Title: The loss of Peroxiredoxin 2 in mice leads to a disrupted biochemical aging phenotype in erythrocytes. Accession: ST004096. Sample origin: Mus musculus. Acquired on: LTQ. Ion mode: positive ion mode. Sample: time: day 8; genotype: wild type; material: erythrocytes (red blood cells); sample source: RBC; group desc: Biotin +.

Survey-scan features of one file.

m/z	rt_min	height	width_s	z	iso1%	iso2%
412.0	0.10	1.0e4	3	-	-	-
394.4	0.18	4.4e4	9	-	-	-
411.7	0.19	1.4e4	11	-	-	-
411.3	0.23	1.6e4	8	-	-	-
411.0	0.32	1.4e4	7	-	-	-
411.0	0.47	1.4e4	11	-	-	-
394.5	0.49	4.0e4	3	-	-	-
164.9	0.54	7.9e4	4	-	-	-
149.0	0.54	5.3e4	4	-	-	-
234.1	0.54	4.9e4	4	-	-	-
138.2	0.54	3.8e4	3	-	-	-
179.0	0.54	2.8e4	5	-	-	-
163.0	0.54	3.2e4	4	-	-	-
299.2	0.54	1.1e4	5	-	-	-
150.3	0.55	6.8e4	4	-	-	-
139.0	0.55	6.3e4	4	-	-	-
166.1	0.55	5.8e4	4	-	-	-
216.2	0.55	1.1e4	14	-	-	-
370.4	0.55	1.0e4	3	-	-	-
120.1	0.56	2.3e4	4	-	-	-
132.3	0.56	1.4e4	4	-	-	-
283.1	0.56	1.2e4	4	-	-	-
236.1	0.56	1.0e4	5	-	-	-
298.2	0.58	2.8e4	6	-	-	-
372.9	0.58	1.8e4	2	-	-	-
273.0	0.58	1.2e4	2	-	-	-
356.8	0.58	1.6e4	2	-	-	-
289.0	0.58	1.5e4	2	1	26	-
424.8	0.58	1.1e4	2	-	-	-
576.6	0.58	1.1e4	2	-	-	-
140.1	0.58	1.0e4	7	-	-	-
305.0	0.58	1.0e4	3	1	28	-
173.1	0.59	4.5e4	7	-	-	-
239.1	0.59	2.2e4	5	-	-	-
417.3	0.60	7.9e4	5	-	-	-
650.6	0.60	4.3e4	4	-	-	-
430.8	0.60	3.5e4	4	1	14	-
255.1	0.60	2.1e4	6	-	-	-
702.7	0.60	1.2e4	4	-	-	-
388.8	0.60	1.1e4	4	-	-	-
464.8	0.60	3.3e4	4	-	-	-
108.1	0.60	2.2e4	4	-	-	-
599.7	0.60	1.7e4	4	-	-	-
463.8	0.61	2.5e4	4	-	-	-
208.1	0.61	1.5e4	9	-	-	-
871.6	0.61	1.4e4	2	-	-	-
736.7	0.61	1.1e4	4	-	-	-
413.5	0.61	1.0e4	3	-	-	-
672.5	0.62	2.0e4	3	-	-	-
724.7	0.62	1.7e4	3	-	-	-
842.5	0.62	1.3e4	1	-	-	-
828.1	0.62	1.0e4	2	-	-	-
734.6	0.62	5.6e4	4	-	-	-
886.5	0.62	4.2e4	3	1	29	-
768.5	0.62	3.9e4	3	-	-	-
802.5	0.62	3.6e4	5	-	-	-
783.8	0.62	2.6e4	2	-	-	-
934.4	0.62	2.4e4	3	1	30	-
690.7	0.62	2.4e4	2	-	-	-
708.5	0.62	2.2e4	3	1	31	-
986.4	0.62	2.1e4	2	-	-	-
827.6	0.62	1.9e4	2	-	-	-
954.5	0.62	1.6e4	2	-	-	-
877.5	0.62	1.5e4	2	-	-	-
742.6	0.62	1.5e4	2	-	-	-
555.1	0.62	1.5e4	2	-	-	-
640.7	0.62	1.3e4	2	-	-	-
444.7	0.62	1.3e4	2	-	-	-
850.4	0.63	8.6e4	3	1	51	-
866.4	0.63	6.4e4	2	-	-	-
412.7	0.63	6.2e4	3	-	-	-
564.6	0.63	6.1e4	2	-	-	-
818.5	0.63	6.0e4	3	1	35	-
616.6	0.63	5.8e4	2	-	-	-
700.6	0.63	5.5e4	3	1	16	-
798.3	0.63	5.3e4	3	1	42	-
580.6	0.63	5.2e4	3	1	27	-
512.6	0.63	4.6e4	2	1	23	-
800.5	0.63	4.2e4	2	1	59	-
684.6	0.63	4.1e4	4	1	20	-
732.5	0.63	4.0e4	4	-	-	-
718.7	0.63	3.6e4	4	1	15	-
662.5	0.63	3.6e4	2	-	-	-
600.7	0.63	2.9e4	4	-	-	-
664.6	0.63	2.8e4	4	-	-	-
360.8	0.63	2.6e4	4	-	-	-
613.9	0.63	2.6e4	2	-	-	-
622.6	0.63	2.5e4	2	-	-	-
775.5	0.63	2.5e4	3	-	-	-
606.6	0.63	2.4e4	2	-	-	-
748.6	0.63	2.4e4	2	-	-	-
884.5	0.63	2.2e4	4	-	-	-
588.6	0.63	2.1e4	2	-	-	-
776.6	0.63	2.1e4	2	1	45	-
638.4	0.63	2.1e4	2	-	-	-
790.6	0.63	2.1e4	2	1	73	-
141.1	0.63	2.0e4	9	-	-	-
843.6	0.63	1.9e4	2	-	-	-
572.6	0.63	1.9e4	2	-	-	-
691.5	0.63	1.9e4	3	1	69	26
820.5	0.63	1.9e4	2	1	24	-
589.5	0.63	1.9e4	2	-	-	-
816.5	0.63	1.9e4	3	1	72	-
526.6	0.63	1.8e4	3	-	-	-
623.6	0.63	1.7e4	2	-	-	-
826.5	0.63	1.7e4	4	-	-	-
448.8	0.63	1.7e4	3	-	-	-
920.5	0.63	1.7e4	2	-	-	-
936.6	0.63	1.7e4	2	-	-	-
740.6	0.63	1.7e4	2	-	-	-
900.4	0.63	1.5e4	2	-	-	-
938.5	0.63	1.5e4	2	-	-	-
674.5	0.63	1.5e4	4	-	-	-
673.5	0.63	1.4e4	2	-	-	-
919.5	0.63	1.4e4	2	-	-	-
988.4	0.63	1.4e4	2	-	-	-
504.7	0.63	1.4e4	2	-	-	-
625.0	0.63	1.3e4	3	-	-	-
832.6	0.63	1.3e4	2	-	-	-
556.2	0.63	1.2e4	2	-	-	-
961.5	0.63	1.2e4	2	-	-	-
578.6	0.64	8.3e4	2	1	28	-
730.4	0.64	7.8e4	2	-	-	-
510.7	0.64	7.7e4	3	-	-	-
716.5	0.64	7.0e4	4	1	25	-
496.7	0.64	6.0e4	2	1	6	-
582.7	0.64	5.4e4	4	1	19	12
902.5	0.64	5.3e4	4	1	25	-
648.5	0.64	5.0e4	2	1	42	-
596.6	0.64	4.4e4	2	1	59	-
290.8	0.64	4.4e4	3	-	-	-
362.8	0.64	4.2e4	4	-	-	-
784.6	0.64	4.0e4	3	1	55	-
433.2	0.64	3.8e4	5	1	25	-
868.5	0.64	3.3e4	3	-	-	-
860.5	0.64	3.2e4	2	1	43	-
639.4	0.64	2.9e4	2	-	-	-
442.6	0.64	2.9e4	4	-	-	-
656.7	0.64	2.7e4	2	-	-	-
808.7	0.64	2.7e4	3	1	56	-
498.7	0.64	2.5e4	4	-	-	-
774.6	0.64	2.4e4	3	-	-	-
657.8	0.64	2.4e4	2	1	66	-
817.3	0.64	2.2e4	3	-	-	-
901.5	0.64	2.1e4	2	-	-	-
566.8	0.64	2.0e4	4	-	-	-
678.4	0.64	1.9e4	2	-	-	-
892.5	0.64	1.9e4	2	-	-	-
229.1	0.64	1.8e4	4	-	-	-
706.6	0.64	1.8e4	3	-	-	-
374.7	0.64	1.7e4	4	-	-	-
607.4	0.64	1.7e4	4	1	28	-
814.5	0.64	1.7e4	2	1	35	-
970.6	0.64	1.6e4	3	1	58	-
528.7	0.64	1.6e4	4	-	-	-
757.8	0.64	1.5e4	2	-	-	-
927.7	0.64	1.5e4	3	-	-	-
505.6	0.64	1.3e4	3	-	-	-
722.2	0.64	1.3e4	2	-	-	-
841.7	0.64	1.3e4	2	-	-	-
554.5	0.64	1.3e4	4	-	-	-
968.6	0.64	1.3e4	2	-	-	-
770.6	0.64	1.2e4	3	-	-	-
909.5	0.64	1.1e4	2	-	-	-
912.5	0.64	1.0e4	3	-	-	-
418.4	0.64	3.7e4	5	-	-	-
213.1	0.64	2.9e4	2	-	-	-
704.8	0.64	2.3e4	3	1	39	-
811.4	0.64	2.1e4	3	-	-	-
252.2	0.64	2.1e4	1	-	-	-
725.7	0.64	2.0e4	2	-	-	-
304.0	0.64	1.9e4	2	-	-	-
659.6	0.64	1.9e4	2	-	-	-
161.2	0.64	1.7e4	2	-	-	-
557.4	0.64	1.4e4	2	-	-	-
380.8	0.64	1.4e4	5	-	-	-
794.6	0.64	1.4e4	3	1	76	-
540.7	0.64	1.3e4	3	-	-	-
573.3	0.64	1.3e4	2	-	-	-
500.6	0.64	1.2e4	2	-	-	-
824.7	0.64	1.0e4	4	-	-	-
620.7	0.64	1.0e4	3	-	-	-
399.1	0.65	8.8e4	1	-	-	-
156.1	0.65	8.1e4	2	-	-	-
128.1	0.65	7.6e4	1	-	-	-
150.1	0.65	6.6e4	3	-	-	-
136.2	0.65	4.7e4	9	-	-	-
166.0	0.65	4.5e4	3	-	-	-
197.1	0.65	3.6e4	4	-	-	-
218.2	0.65	2.0e4	6	-	-	-
401.2	0.65	1.6e4	2	-	-	-
234.0	0.65	1.4e4	1	-	-	-
518.7	0.65	1.2e4	1	-	-	-
289.0	0.65	1.2e4	3	-	-	-
541.5	0.65	1.1e4	3	-	-	-
301.2	0.65	1.1e4	4	-	-	-
439.9	0.65	1.1e4	2	-	-	-
164.0	0.66	7.7e4	1	-	-	-
143.0	0.66	7.1e4	2	-	-	-
293.0	0.66	3.9e4	3	-	-	-
